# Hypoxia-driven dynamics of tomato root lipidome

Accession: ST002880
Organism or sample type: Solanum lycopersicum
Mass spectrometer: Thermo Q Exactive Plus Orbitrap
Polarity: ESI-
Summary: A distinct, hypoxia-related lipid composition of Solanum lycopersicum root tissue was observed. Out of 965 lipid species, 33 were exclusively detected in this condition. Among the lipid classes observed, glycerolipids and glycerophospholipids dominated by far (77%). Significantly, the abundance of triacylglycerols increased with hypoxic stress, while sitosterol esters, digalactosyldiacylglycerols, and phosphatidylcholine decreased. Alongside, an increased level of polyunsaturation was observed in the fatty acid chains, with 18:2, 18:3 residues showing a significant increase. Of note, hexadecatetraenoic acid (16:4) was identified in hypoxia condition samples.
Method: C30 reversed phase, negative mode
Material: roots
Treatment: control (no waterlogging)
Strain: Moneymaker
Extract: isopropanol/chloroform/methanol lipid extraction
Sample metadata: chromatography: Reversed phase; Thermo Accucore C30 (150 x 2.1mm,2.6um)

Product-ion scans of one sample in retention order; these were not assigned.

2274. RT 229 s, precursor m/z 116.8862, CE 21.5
> 99.924(100)
> 100.924(17)
> 116.885(7)
> 71.060(6)

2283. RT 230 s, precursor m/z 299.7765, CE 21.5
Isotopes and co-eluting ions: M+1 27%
> 299.776(100)
> 199.851(8)
> 124.829(2)
> 131.859(2)

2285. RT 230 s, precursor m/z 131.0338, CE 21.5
> 113.925(100)
> 99.924(40)
> 87.044(17)
> 131.033(6)
> 98.938(5)
> 85.064(3)
> 120.075(3)
> 51.024(2)

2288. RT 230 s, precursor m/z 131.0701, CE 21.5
> 113.925(100)
> 99.924(43)
> 87.044(24)
> 131.070(12)
> 85.064(6)
> 98.938(5)
> 68.908(3)

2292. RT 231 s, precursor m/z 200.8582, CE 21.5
> 200.859(100)
> 99.924(9)

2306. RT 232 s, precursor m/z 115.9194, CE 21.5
> 115.919(100)
> 99.924(10)

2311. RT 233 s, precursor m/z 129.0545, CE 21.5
> 69.930(100)
> 99.924(87)
> 69.934(54)
> 84.984(54)
> 129.054(42)
> 85.028(42)
> 84.937(20)
> 85.926(15)
> 51.069(14)

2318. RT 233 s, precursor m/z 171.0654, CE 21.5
> 127.075(100)
> 70.949(59)
> 171.065(44)
> 97.930(28)
> 134.893(17)
> 136.890(11)

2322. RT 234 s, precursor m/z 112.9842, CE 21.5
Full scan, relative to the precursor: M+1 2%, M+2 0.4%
> 68.994(100)
> 112.984(9)

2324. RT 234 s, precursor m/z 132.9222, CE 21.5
> 115.919(100)
> 132.922(20)
> 100.932(8)
> 116.920(4)
> 71.055(2)

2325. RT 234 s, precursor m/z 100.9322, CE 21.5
> 100.932(100)
> 100.925(30)
> 99.924(29)
> 100.902(1)
> 100.966(1)

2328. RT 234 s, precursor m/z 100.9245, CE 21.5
> 100.932(100)
> 100.925(35)
> 99.924(35)
> 100.898(1)
> 100.963(1)

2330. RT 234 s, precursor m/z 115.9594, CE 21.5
> 99.924(100)
> 70.520(13)
> 115.960(5)

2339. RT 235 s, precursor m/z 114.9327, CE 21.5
> 114.933(100)
> 99.924(84)
> 97.930(12)
> 68.994(4)
> 71.049(1)
> 68.928(1)
> 97.023(1)

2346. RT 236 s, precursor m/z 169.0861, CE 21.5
> 125.096(100)
> 169.086(38)
> 125.060(9)
> 158.902(5)

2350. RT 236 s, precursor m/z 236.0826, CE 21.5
> 178.040(100)
> 103.919(99)
> 176.024(94)
> 199.850(43)
> 87.924(42)
> 236.084(37)
> 190.928(29)
> 174.009(25)
> 146.938(22)
> 200.850(22)
> 91.930(20)
> 111.004(18)

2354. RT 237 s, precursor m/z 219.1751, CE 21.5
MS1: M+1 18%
> 219.175(100)
> 218.849(2)
> 219.219(1)
> 219.131(1)
> 219.140(1)

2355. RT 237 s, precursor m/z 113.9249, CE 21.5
> 113.925(100)
> 68.994(14)
> 69.069(13)
> 97.930(13)
> 69.998(13)

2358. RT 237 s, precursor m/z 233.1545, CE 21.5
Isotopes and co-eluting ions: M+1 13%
> 233.154(100)
> 83.049(1)
> 188.943(1)
> 93.112(1)
> 84.073(1)
> 67.080(1)

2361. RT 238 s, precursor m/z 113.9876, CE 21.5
> 97.930(100)
> 68.994(90)
> 69.998(83)
> 113.987(12)
> 53.057(5)
> 52.028(4)

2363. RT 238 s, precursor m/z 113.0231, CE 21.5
> 68.994(100)
> 68.907(4)

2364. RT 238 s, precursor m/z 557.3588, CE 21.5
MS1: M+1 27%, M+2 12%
> 557.359(100)
> 288.293(72)
> 511.319(5)
> 268.059(5)
> 61.930(4)
> 432.157(4)
> 534.355(3)
> 138.134(3)
> 74.101(3)

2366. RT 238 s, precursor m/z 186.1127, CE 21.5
> 186.113(100)
> 125.096(66)
> 158.892(16)
> 142.897(9)
> 142.094(6)
> 99.924(5)
> 97.075(5)
> 73.915(4)

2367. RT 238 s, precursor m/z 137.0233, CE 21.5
> 137.023(100)
> 93.033(91)
> 99.924(22)
> 108.020(12)
> 77.897(11)

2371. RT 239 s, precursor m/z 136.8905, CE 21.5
> 136.891(100)
> 69.885(11)
> 93.033(7)
> 69.889(2)
> 110.088(1)

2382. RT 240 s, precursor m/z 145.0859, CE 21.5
> 115.919(100)
> 100.932(82)
> 99.924(9)
> 116.919(9)
> 101.932(9)
> 116.927(5)
> 83.049(2)
> 132.922(1)
> 145.085(1)

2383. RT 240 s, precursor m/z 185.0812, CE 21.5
> 141.091(100)
> 185.081(68)
> 156.894(63)
> 140.899(35)
> 99.925(24)
> 116.927(11)
> 123.080(11)
> 97.065(10)

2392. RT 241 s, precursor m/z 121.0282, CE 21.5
> 121.028(100)
> 69.448(43)
> 100.924(3)
> 116.307(3)
> 98.168(3)
> 93.180(3)
> 96.585(3)
> 112.443(3)

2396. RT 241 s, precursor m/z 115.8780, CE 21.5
> 99.924(100)
> 115.882(5)

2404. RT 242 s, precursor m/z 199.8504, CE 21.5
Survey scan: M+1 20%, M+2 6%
> 199.850(100)
> 99.924(5)

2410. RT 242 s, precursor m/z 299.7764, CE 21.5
> 299.776(100)
> 199.850(12)
> 75.007(3)
> 249.170(2)

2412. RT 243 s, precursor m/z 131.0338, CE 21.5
> 113.925(100)
> 99.924(44)
> 87.044(25)
> 70.092(18)
> 131.033(9)
> 70.096(6)
> 85.064(5)
> 98.938(4)

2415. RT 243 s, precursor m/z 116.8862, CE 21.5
> 99.924(100)
> 100.924(19)

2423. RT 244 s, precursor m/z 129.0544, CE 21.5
> 99.924(100)
> 84.984(69)
> 85.028(55)
> 129.054(54)
> 115.920(28)
> 84.937(26)
> 57.033(22)

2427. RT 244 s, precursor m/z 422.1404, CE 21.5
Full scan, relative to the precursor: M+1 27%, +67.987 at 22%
> 99.924(100)
> 377.141(99)
> 144.923(54)
> 115.919(54)
> 100.932(20)
> 116.928(12)
> 165.146(10)
> 84.922(9)

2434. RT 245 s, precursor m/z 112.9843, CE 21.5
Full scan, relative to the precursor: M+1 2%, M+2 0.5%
> 68.994(100)
> 112.984(9)
> 70.915(1)

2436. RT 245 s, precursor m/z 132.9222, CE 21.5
> 115.919(100)
> 132.922(20)
> 100.932(10)
> 116.920(4)
> 71.054(2)

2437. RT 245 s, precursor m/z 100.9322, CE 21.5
> 100.932(100)
> 99.924(28)
> 100.925(26)
> 100.899(1)

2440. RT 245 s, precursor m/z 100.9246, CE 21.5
> 100.932(100)
> 99.924(32)
> 100.925(30)
> 100.902(1)
> 100.966(1)

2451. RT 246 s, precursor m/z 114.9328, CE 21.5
> 114.933(100)
> 99.924(84)
> 97.930(9)
> 68.994(5)
> 74.004(1)

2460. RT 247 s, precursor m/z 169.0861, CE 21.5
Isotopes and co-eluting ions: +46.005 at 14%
> 125.096(100)
> 169.086(43)
> 134.893(16)
> 97.065(14)
> 125.060(11)
> 126.099(9)
> 71.049(8)

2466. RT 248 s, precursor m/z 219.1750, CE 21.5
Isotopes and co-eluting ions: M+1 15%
> 219.175(100)
> 218.850(3)
> 219.219(1)

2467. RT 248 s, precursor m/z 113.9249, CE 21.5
> 113.925(100)
> 68.994(15)
> 69.998(13)
> 97.930(11)
> 79.110(1)

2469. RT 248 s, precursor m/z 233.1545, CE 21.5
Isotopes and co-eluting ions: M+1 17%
> 233.154(100)
> 188.943(1)
> 83.049(1)
> 97.064(1)
> 90.018(1)

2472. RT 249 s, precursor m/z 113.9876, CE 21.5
> 68.994(100)
> 97.930(80)
> 69.998(75)
> 113.987(17)

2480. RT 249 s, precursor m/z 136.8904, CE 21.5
> 136.891(100)
> 69.885(9)
> 93.033(6)
> 105.021(1)
> 133.109(1)

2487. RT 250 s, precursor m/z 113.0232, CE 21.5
> 68.994(100)

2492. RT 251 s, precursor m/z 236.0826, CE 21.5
> 103.919(100)
> 176.024(97)
> 178.040(94)
> 199.850(57)
> 174.009(38)
> 190.927(31)
> 200.850(29)
> 146.937(24)
> 91.930(24)
> 198.797(22)
> 141.957(19)

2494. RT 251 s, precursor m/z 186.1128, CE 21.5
> 186.113(100)
> 125.096(73)
> 71.060(15)
> 99.924(11)
> 158.892(11)
> 71.063(10)
> 142.897(10)
> 71.054(9)
> 80.105(4)

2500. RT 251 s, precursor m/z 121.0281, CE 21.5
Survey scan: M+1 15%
> 121.028(100)
> 94.028(5)
> 100.925(4)

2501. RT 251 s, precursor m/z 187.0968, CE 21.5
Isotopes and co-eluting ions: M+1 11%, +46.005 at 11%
> 187.097(100)
> 125.096(50)
> 159.893(10)
> 113.925(7)
> 99.924(7)
> 158.892(5)
> 169.086(3)
> 143.898(3)
> 116.927(3)
> 115.919(3)
> 100.956(2)

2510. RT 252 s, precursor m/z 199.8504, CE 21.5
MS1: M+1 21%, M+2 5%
> 199.850(100)
> 99.924(4)
> 70.476(1)

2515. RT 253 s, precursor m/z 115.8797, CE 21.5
> 99.924(100)
> 70.331(15)

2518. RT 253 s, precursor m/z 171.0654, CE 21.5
> 127.075(100)
> 70.932(39)
> 171.065(38)
> 70.936(22)
> 127.111(20)
> 115.920(15)
> 109.064(15)
> 113.926(12)
> 97.939(12)

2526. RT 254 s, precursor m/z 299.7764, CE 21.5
> 299.777(100)
> 70.067(22)
> 199.851(13)
> 75.007(3)

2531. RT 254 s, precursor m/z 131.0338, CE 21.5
> 113.925(100)
> 87.044(43)
> 99.924(35)
> 131.034(15)
> 85.064(8)
> 98.937(5)
> 113.023(4)
> 74.873(3)
> 58.056(3)

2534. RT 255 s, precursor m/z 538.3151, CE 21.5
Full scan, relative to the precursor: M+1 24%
> 538.316(100)
> 269.249(78)
> 71.058(32)
> 71.066(16)
> 71.063(15)
> 476.146(11)
> 492.276(11)
> 524.531(10)
> 172.892(9)
> 476.691(9)
> 313.149(8)

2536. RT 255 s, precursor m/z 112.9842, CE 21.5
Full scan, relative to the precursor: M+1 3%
> 68.994(100)
> 112.984(10)
> 70.427(1)

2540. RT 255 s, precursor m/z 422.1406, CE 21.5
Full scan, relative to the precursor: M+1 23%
> 377.142(100)
> 99.924(89)
> 144.922(66)
> 115.919(52)
> 100.932(23)
> 416.074(12)
> 116.927(9)
> 320.127(9)
> 246.987(9)
> 278.185(9)
> 418.140(9)
> 76.873(8)

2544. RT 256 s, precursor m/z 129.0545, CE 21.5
> 99.924(100)
> 85.028(58)
> 84.984(49)
> 129.055(41)
> 84.937(23)

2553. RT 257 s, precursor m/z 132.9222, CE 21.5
> 115.919(100)
> 132.922(21)
> 100.932(10)
> 116.919(5)
> 71.053(2)

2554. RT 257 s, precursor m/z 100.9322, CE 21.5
> 100.932(100)
> 100.925(28)
> 99.924(28)
> 100.963(1)
> 100.898(1)

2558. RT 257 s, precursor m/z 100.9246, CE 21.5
> 100.932(100)
> 99.924(31)
> 100.925(31)
> 100.967(1)
> 100.902(1)

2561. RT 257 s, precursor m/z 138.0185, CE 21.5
> 138.018(100)
> 108.020(13)
> 99.924(9)

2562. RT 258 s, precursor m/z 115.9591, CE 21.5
> 99.924(100)
> 115.962(5)

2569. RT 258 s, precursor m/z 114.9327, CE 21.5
> 114.933(100)
> 99.924(91)
> 97.930(11)
> 68.994(7)
> 99.955(1)
> 98.071(1)

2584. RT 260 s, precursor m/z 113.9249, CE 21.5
> 113.925(100)
> 68.994(13)
> 97.930(13)
> 69.998(12)
> 104.874(1)
> 73.875(1)

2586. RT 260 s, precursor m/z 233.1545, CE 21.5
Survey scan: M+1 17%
> 233.154(100)
> 70.404(4)
> 70.408(1)

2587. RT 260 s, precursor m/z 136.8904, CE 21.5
> 136.890(100)
> 93.033(6)
> 52.996(1)

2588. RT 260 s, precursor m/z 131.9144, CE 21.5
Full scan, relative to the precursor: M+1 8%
> 115.919(100)
> 99.924(8)
> 100.932(5)

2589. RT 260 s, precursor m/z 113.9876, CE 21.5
> 68.994(100)
> 69.998(89)
> 97.930(86)
> 113.988(17)

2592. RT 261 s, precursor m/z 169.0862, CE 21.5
> 125.096(100)
> 169.086(46)
> 125.060(13)
> 134.893(9)
> 97.064(7)

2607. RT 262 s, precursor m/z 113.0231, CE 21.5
> 68.994(100)

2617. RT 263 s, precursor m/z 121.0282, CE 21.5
> 121.028(100)
> 94.028(4)
